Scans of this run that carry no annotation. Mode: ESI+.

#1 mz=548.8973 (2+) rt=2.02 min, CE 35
peaks:
  104.3605: 51
  113.2909: 57
  117.0903: 78
  124.0545: 67
  126.9030: 64
  129.0979: 64
  133.0851: 1000
  138.9708: 60
  147.3389: 78
  147.3487: 78
  147.3589: 136
  147.3689: 84
  147.3780: 62
  152.0447: 85
  171.2878: 81
  173.4574: 110
  173.4646: 113
  177.1112: 556
  199.1239: 281
  220.2068: 80
  221.1371: 274
  251.7169: 74
  257.4361: 82
  283.1737: 174
  313.3977: 93
  341.3403: 104
  451.3617: 732
  452.3659: 354
  468.3875: 436
  469.3901: 166
  478.2937: 94
  657.4673: 107
  833.6852: 103
  1004.2170: 114

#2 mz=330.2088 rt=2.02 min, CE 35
peaks:
  62.0305: 333
  93.0053: 309
  98.9837: 1000
  107.1104: 338
  133.8741: 390

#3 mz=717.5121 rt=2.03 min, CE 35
peaks:
  85.1012: 119
  87.0441: 292
  89.0598: 1000
  133.0863: 548
  177.1046: 109
  177.1126: 326
  208.2134: 91
  300.9138: 89
  441.0615: 94
  467.2438: 109
  512.2917: 105

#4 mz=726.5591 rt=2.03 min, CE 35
peaks:
  87.0440: 441
  89.0599: 1000
  113.9229: 255
  118.0356: 239
  133.0861: 488
  149.8801: 243
  177.1123: 366
  230.9851: 319
  249.9782: 266
  415.3618: 263
  421.4341: 278
  590.7960: 253

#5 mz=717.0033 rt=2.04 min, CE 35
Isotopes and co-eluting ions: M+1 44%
peaks:
  83.0857: 109
  85.1013: 149
  87.0442: 192
  89.0598: 1000
  97.1010: 52
  116.1099: 40
  117.0870: 40
  117.0911: 100
  118.9991: 35
  131.0705: 83
  133.0131: 35
  133.0862: 562
  166.8413: 38
  175.0969: 45
  177.1126: 333
  199.1253: 45
  221.1395: 130
  342.0840: 42
  649.6641: 47
  667.7383: 44
  700.2457: 42

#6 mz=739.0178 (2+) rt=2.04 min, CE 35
peaks:
  126.2040: 50
  128.8946: 56
  130.8477: 50
  133.0851: 1000
  165.5413: 79
  173.4606: 938
  177.1113: 617
  199.1239: 114
  221.1372: 289
  283.1735: 121
  309.1896: 155
  341.3401: 147
  375.9896: 80
  393.2772: 85
  397.2423: 80
  399.0064: 80
  508.2928: 90
  608.1180: 80
  648.7886: 89
  990.9658: 92
  1168.8585: 87
  1432.9971: 433

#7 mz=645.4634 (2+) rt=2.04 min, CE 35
peaks:
  115.2304: 76
  117.0905: 195
  133.0851: 494
  134.0882: 112
  141.6446: 80
  143.8701: 80
  152.8594: 77
  160.1273: 84
  161.9425: 75
  173.4609: 1000
  177.1109: 301
  183.2867: 94
  205.1067: 94
  354.1943: 115
  623.7424: 110
  638.9542: 135
  769.1779: 133
  882.2451: 119
  925.6251: 132
  965.5429: 127
  1010.7590: 124

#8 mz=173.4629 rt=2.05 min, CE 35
peaks:
  55.9659: 548
  57.9344: 578
  60.0100: 496
  67.0538: 1000
  70.9334: 512
  109.1005: 685

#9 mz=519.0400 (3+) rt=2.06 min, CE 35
peaks:
  131.0695: 60
  133.0852: 1000
  134.0887: 46
  155.0981: 64
  161.1165: 55
  173.4538: 67
  173.4625: 310
  175.0961: 60
  177.1112: 581
  178.1142: 40
  199.1242: 255
  199.6259: 68
  207.6379: 48
  221.1373: 337
  221.6384: 41
  229.6508: 61
  239.1486: 39
  251.6635: 51
  265.1628: 86
  283.1741: 62
  309.1892: 70
  341.3402: 121
  353.2155: 67
  385.3668: 77
  397.2417: 52
  459.2790: 54
  547.3311: 52
  591.3570: 75
  635.3854: 86
  652.4135: 43
  679.4092: 99
  740.4567: 63
  769.5433: 53
  816.6309: 41
  860.6669: 55
  904.6874: 45

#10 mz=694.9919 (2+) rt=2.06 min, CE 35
peaks:
  129.3132: 109
  129.5740: 130
  133.0851: 1000
  133.6121: 133
  139.4831: 116
  141.1246: 110
  173.4551: 427
  173.4647: 989
  177.1113: 405
  179.2094: 132
  221.1369: 313
  496.9797: 203
  499.4473: 168
  513.1386: 181
  615.4865: 433
  1109.1378: 186

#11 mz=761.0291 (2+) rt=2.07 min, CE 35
peaks:
  133.0852: 1000
  136.6767: 75
  138.0571: 94
  147.3361: 119
  147.3461: 166
  147.3552: 179
  147.3646: 198
  147.3725: 106
  147.3839: 113
  150.2788: 83
  150.4214: 86
  162.8911: 114
  173.4604: 186
  177.1110: 419
  190.9311: 96
  197.3883: 95
  199.1238: 198
  221.1371: 208
  223.7008: 92
  227.8424: 110
  255.3008: 110
  281.1614: 97
  341.3411: 234
  525.8667: 127
  812.6467: 120
  1477.0204: 233

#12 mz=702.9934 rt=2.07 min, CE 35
peaks:
  85.1011: 211
  87.0441: 248
  89.0598: 1000
  99.8543: 121
  105.9914: 118
  127.1484: 129
  133.0862: 447
  177.1120: 238
  189.0083: 118
  200.2294: 109
  260.3073: 111
  390.2535: 122
  428.1937: 108
  511.7215: 133
  546.4729: 135
  673.6132: 128

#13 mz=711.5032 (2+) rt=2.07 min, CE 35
peaks:
  131.0697: 91
  133.0851: 1000
  134.0884: 231
  173.4636: 283
  177.1113: 435
  178.1150: 109
  221.1375: 180
  313.3083: 130
  314.3122: 82
  333.1870: 82
  377.2134: 103
  704.9942: 191
  713.5087: 541
  713.9789: 268
  714.5327: 133
  833.4672: 128
  877.4946: 115
  921.5187: 183
  965.5472: 209
  1009.5798: 112
  1010.7336: 85
  1013.6916: 131
  1053.6045: 107
  1057.7146: 147
  1097.6226: 143
  1101.7372: 215
  1144.8279: 124
  1145.7683: 99
  1166.9324: 81
  1188.8535: 83
  1189.7948: 256
  1231.8768: 79
  1232.8756: 98
  1233.8243: 108
  1234.8169: 92
  1277.8451: 94

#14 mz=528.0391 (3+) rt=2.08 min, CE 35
peaks:
  133.0852: 1000
  134.0883: 143
  173.4623: 630
  177.1111: 377
  179.4171: 75
  199.1237: 82
  221.1372: 215
  241.1577: 94
  251.6638: 90
  265.1629: 126
  273.6768: 86
  276.9752: 81
  296.6967: 86
  305.3789: 95
  327.1996: 115
  342.1851: 93
  372.5886: 101
  397.2435: 109
  407.3814: 96
  591.3578: 149
  1090.7742: 115
  1249.5916: 110

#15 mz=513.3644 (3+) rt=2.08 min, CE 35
peaks:
  131.0847: 85
  133.0851: 948
  134.0886: 66
  138.2095: 64
  143.7554: 61
  147.0797: 85
  153.6452: 62
  158.3801: 60
  165.0900: 130
  173.4593: 1000
  175.0958: 77
  177.1113: 414
  195.1230: 69
  199.1244: 174
  221.1370: 262
  224.6015: 66
  225.1267: 78
  242.1157: 76
  269.1530: 99
  282.0415: 75
  547.3312: 105
  564.3556: 92
  591.3521: 86
  652.4086: 99
  696.4326: 111
  887.5179: 186
  904.5417: 483
  905.5440: 314
  1095.7411: 80

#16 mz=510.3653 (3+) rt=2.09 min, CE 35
peaks:
  131.0696: 89
  133.0852: 1000
  134.0884: 70
  146.0930: 58
  173.4545: 87
  173.4635: 379
  175.0957: 53
  177.1112: 595
  184.9030: 45
  199.1242: 203
  199.6260: 123
  201.7499: 48
  202.8329: 44
  221.1371: 357
  221.6389: 59
  223.1532: 52
  229.6503: 47
  243.1506: 73
  251.6627: 72
  265.1635: 73
  273.6758: 55
  283.1744: 95
  286.0222: 60
  309.1878: 64
  313.3079: 122
  357.3344: 59
  385.4768: 47
  397.2411: 60
  439.0416: 65
  547.2325: 67
  568.8498: 53
  646.1849: 55
  654.5694: 51
  701.0518: 61
  765.4462: 53
  784.4836: 60

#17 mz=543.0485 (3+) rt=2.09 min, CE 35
peaks:
  137.5717: 55
  146.0928: 83
  149.1550: 55
  155.0982: 133
  164.8467: 64
  167.6462: 65
  170.4376: 53
  173.4616: 1000
  177.1033: 79
  177.1112: 626
  199.1243: 278
  205.6958: 61
  206.5741: 74
  221.1372: 365
  221.6390: 85
  234.8563: 65
  237.5122: 64
  243.1507: 135
  283.1749: 93
  294.7773: 68
  309.1893: 85
  341.3402: 101
  355.8395: 77
  377.6784: 78
  406.4294: 71
  523.7710: 77
  547.4340: 75
  591.3579: 111
  696.4385: 112
  1410.8767: 75

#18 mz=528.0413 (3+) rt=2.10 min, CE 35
peaks:
  133.0852: 1000
  134.0885: 83
  138.5116: 65
  146.1484: 65
  147.3484: 114
  147.3573: 151
  147.3674: 135
  147.3749: 72
  154.8919: 70
  171.2514: 75
  173.4627: 177
  177.1112: 520
  195.7919: 76
  199.1242: 120
  221.1379: 159
  265.1629: 98
  299.2199: 80
  309.1885: 127
  328.1456: 84
  337.2745: 78
  341.3401: 97
  353.2168: 94
  372.9330: 84
  458.1311: 95
  542.3126: 90
  564.3592: 91
  792.9261: 95
  916.5718: 114
  994.1635: 98
  1175.6310: 127
  1253.2631: 99
  1362.0309: 104

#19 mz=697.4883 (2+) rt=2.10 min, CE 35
peaks:
  131.0695: 70
  133.0852: 1000
  173.4587: 160
  177.1112: 505
  199.1243: 85
  221.1373: 276
  229.6508: 75
  243.1511: 57
  251.6641: 52
  285.2776: 154
  305.7466: 76
  309.1894: 86
  329.3041: 118
  353.2153: 88
  397.2425: 56
  688.9765: 74
  689.4770: 93
  697.4866: 167
  723.4342: 51
  732.2350: 49
  785.4891: 49
  828.5113: 87
  916.5712: 83
  936.6812: 55
  960.5887: 91
  980.7043: 50
  1004.6142: 52
  1049.6459: 63
  1068.7532: 57
  1088.7589: 54
  1112.7939: 82
  1113.7761: 47
  1156.8044: 51
  1157.8101: 107
  1244.8695: 63
  1255.4462: 51

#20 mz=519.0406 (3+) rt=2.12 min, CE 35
peaks:
  131.0696: 65
  131.1721: 36
  132.5048: 33
  133.0852: 1000
  135.7661: 34
  149.7153: 45
  152.4400: 43
  155.0977: 62
  159.0999: 41
  166.4579: 41
  173.4579: 65
  173.4653: 67
  175.0959: 51
  177.1112: 522
  199.1243: 119
  221.1375: 262
  243.1500: 52
  243.6519: 56
  265.1636: 70
  309.1898: 75
  327.1993: 78
  341.3402: 90
  353.2149: 77
  547.3337: 67
  635.9537: 59
  651.7448: 60
  694.8210: 53
  694.9060: 67
  696.4340: 60
  787.3006: 58
  845.6643: 51
  900.1248: 62
  948.5774: 58
  1018.3527: 54
  1307.4077: 58
  1531.0839: 65

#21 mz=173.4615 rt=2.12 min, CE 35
peaks:
  67.0537: 269
  67.1926: 131
  68.4481: 148
  70.4936: 132
  72.7698: 128
  83.3669: 155
  93.1392: 150
  103.5460: 167
  127.4970: 163
  145.2735: 143
  173.4645: 1000

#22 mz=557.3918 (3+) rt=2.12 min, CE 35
peaks:
  146.0929: 189
  155.0980: 175
  173.4583: 924
  177.1113: 1000
  197.3498: 102
  199.1245: 371
  221.1374: 688
  225.1264: 114
  243.1500: 206
  251.6639: 159
  265.1631: 130
  269.1529: 275
  309.1895: 131
  353.2173: 177
  363.9090: 117
  385.3667: 155
  388.7028: 113
  421.1744: 110
  483.9394: 107
  542.4063: 112
  548.8984: 155
  562.5648: 106
  564.3541: 151
  613.7297: 111
  635.3174: 105
  635.3817: 188
  652.4105: 138
  679.4117: 208
  696.4360: 123
  697.4375: 134
  740.4604: 120
  882.8323: 155
  992.5933: 456
  993.5919: 193
  1074.7267: 117
  1603.2496: 145

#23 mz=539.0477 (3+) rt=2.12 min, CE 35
peaks:
  134.0887: 287
  155.0981: 111
  161.1165: 82
  173.4552: 98
  173.4647: 164
  175.0959: 135
  177.1114: 1000
  177.6131: 103
  178.1148: 210
  199.1246: 272
  199.6264: 168
  221.1376: 376
  221.6395: 166
  222.1405: 100
  229.6512: 81
  230.1529: 78
  243.1507: 131
  243.6522: 121
  265.1638: 152
  283.1743: 150
  284.1778: 72
  309.1900: 63
  310.1933: 73
  313.3092: 144
  314.3129: 111
  327.2004: 117
  353.2163: 69
  357.3356: 75
  358.3398: 80
  547.3353: 58
  591.3586: 65
  592.3646: 103
  613.8776: 63
  785.4931: 59
  800.5584: 98
  961.6043: 62

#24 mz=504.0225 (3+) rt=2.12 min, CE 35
peaks:
  133.0853: 1000
  135.1133: 323
  136.3068: 247
  147.3382: 486
  147.3472: 452
  147.3573: 667
  147.3678: 396
  147.3772: 303
  151.7815: 298
  155.3239: 283
  173.4579: 707
  173.4651: 372
  177.1112: 516
  189.7162: 314
  194.5610: 299
  309.3071: 337
  309.3335: 349
  507.9365: 361
  747.4293: 420
  1096.6938: 414
  1119.4846: 374
  1221.6810: 392
  1298.6929: 404

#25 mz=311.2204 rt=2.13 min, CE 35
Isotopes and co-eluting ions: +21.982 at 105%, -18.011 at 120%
peaks:
  67.0537: 530
  69.0695: 581
  70.0644: 300
  79.0537: 566
  81.0694: 1000
  83.0852: 552
  91.0539: 579
  93.0695: 599
  95.0850: 963
  97.1006: 352
  104.0899: 354
  105.0694: 369
  107.0850: 468
  111.0799: 591
  121.1005: 420
  123.0796: 326
  133.1005: 576
  139.1110: 375
  212.1484: 270
  262.0627: 291
  275.1992: 871
  293.2098: 894

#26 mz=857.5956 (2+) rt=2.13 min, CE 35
peaks:
  149.5056: 91
  155.7318: 112
  173.4546: 191
  173.4637: 1000
  177.1115: 251
  178.1135: 110
  197.9010: 127
  201.1327: 125
  201.1435: 119
  216.8702: 132
  266.7380: 118
  276.7500: 121
  280.1376: 132
  354.0354: 129
  851.0883: 220
  859.6013: 487
  860.0842: 624
  860.5753: 234
  860.6605: 244
  1055.9285: 147
  1317.7529: 151
  1403.2537: 186
  1474.2489: 143
  1481.9912: 210

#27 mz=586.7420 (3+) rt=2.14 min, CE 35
peaks:
  149.4735: 78
  155.0983: 161
  162.9363: 90
  173.4621: 884
  177.1113: 1000
  178.1148: 110
  199.1244: 316
  207.6738: 78
  221.1375: 561
  221.5980: 84
  243.1508: 225
  265.1629: 126
  283.1738: 105
  328.5199: 103
  341.3413: 224
  353.2157: 193
  442.8820: 99
  547.3320: 101
  604.1616: 103
  635.3865: 133
  767.4592: 108
  784.4795: 156
  857.5926: 180
  1146.3567: 107
  1299.8270: 112
  1524.4366: 109
  1525.0170: 114
  1754.9777: 123

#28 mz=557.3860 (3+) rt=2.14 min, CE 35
peaks:
  147.8726: 138
  166.8204: 123
  173.4612: 1000
  177.1111: 495
  199.1246: 181
  221.1373: 241
  297.4479: 158
  309.1893: 218
  312.2043: 156
  328.9737: 162
  338.2005: 143
  452.9264: 178
  825.9996: 152
  992.5939: 297
  1301.3389: 165

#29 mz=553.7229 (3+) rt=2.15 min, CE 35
peaks:
  146.0930: 111
  155.0983: 108
  155.6002: 73
  173.4574: 190
  173.4682: 69
  175.0955: 91
  177.1113: 1000
  177.6128: 73
  178.1148: 199
  199.1243: 271
  199.6260: 140
  200.1274: 90
  221.1375: 498
  221.6391: 181
  222.1405: 181
  229.6502: 101
  243.1507: 113
  243.6524: 113
  265.1637: 213
  283.1739: 115
  309.1902: 151
  313.3087: 114
  314.3126: 95
  341.7755: 67
  353.2158: 127
  354.2180: 60
  357.3360: 103
  591.3610: 117
  592.3625: 85
  636.3896: 85
  653.4147: 58
  666.4200: 71
  697.4369: 63
  740.4620: 58
  921.6876: 77
  1010.7365: 67

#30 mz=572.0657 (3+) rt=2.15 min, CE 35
peaks:
  140.7346: 150
  145.4329: 125
  153.6301: 119
  171.5488: 137
  173.4632: 653
  177.1112: 1000
  199.1246: 249
  221.1375: 747
  240.8954: 175
  243.1500: 185
  245.1258: 148
  248.8256: 183
  264.6392: 149
  265.1647: 227
  267.3430: 152
  283.1756: 221
  293.9181: 176
  306.7049: 184
  326.7923: 190
  428.2612: 240
  679.4022: 198
  717.4088: 210
  915.7059: 190
  1088.9381: 201
  1224.3489: 202

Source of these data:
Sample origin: Homo sapiens
Instrument: Obitrap ID-X Tribrid
Material: tibial bone
Time: 2-10 days (fresh, pre-placement)
Clinical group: deceased body donor
Method: HILIC, positive ESI, metabolomics
Decomposition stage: Fresh
Study: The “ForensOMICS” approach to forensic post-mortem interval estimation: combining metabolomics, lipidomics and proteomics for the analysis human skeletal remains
